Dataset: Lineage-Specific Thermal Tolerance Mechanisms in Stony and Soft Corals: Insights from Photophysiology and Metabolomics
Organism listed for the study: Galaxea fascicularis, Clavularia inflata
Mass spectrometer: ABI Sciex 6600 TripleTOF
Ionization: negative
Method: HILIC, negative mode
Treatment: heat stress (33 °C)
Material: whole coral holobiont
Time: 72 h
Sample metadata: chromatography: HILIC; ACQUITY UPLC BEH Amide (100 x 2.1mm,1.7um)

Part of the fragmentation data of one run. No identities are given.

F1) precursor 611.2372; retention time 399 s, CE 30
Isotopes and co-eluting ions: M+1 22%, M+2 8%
{"peak_list": [[581.2011,5],[611.2418,100]]}

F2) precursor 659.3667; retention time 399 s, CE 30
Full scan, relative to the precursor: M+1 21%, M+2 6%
{"peak_list": [[571.3041,19],[615.3467,19],[615.3867,8],[659.3759,100]]}

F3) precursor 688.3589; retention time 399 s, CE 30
{"peak_list": [[688.3174,100],[688.3499,48],[688.3762,29],[688.4033,10]]}

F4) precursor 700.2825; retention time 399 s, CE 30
{"peak_list": [[700.2739,100],[700.2953,85],[700.3546,5],[700.3991,25]]}

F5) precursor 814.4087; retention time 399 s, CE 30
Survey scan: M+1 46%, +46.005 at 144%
{"peak_list": [[770.3790,15],[814.4127,100]]}

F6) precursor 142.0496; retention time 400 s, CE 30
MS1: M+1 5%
{"peak_list": [[60.0183,100]]}

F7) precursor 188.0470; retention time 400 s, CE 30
{"peak_list": [[99.9263,100]]}

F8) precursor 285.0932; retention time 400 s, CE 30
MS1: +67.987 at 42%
{"peak_list": [[59.0185,53],[120.0277,100],[140.0254,81],[208.0123,66]]}

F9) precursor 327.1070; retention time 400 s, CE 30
{"peak_list": [[61.9901,5],[114.0183,7],[124.0395,26],[126.0205,18],[126.0568,4],[178.0119,48],[186.0412,24],[208.0026,9],[208.0235,100],[224.0375,19],[265.1503,26]]}

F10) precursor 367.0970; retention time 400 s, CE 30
{"peak_list": [[59.0169,100]]}

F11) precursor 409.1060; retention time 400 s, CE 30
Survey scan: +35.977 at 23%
{"peak_list": [[59.0131,16],[253.0818,100]]}

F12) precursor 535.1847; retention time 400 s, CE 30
{"peak_list": [[417.0310,92],[491.2284,100]]}
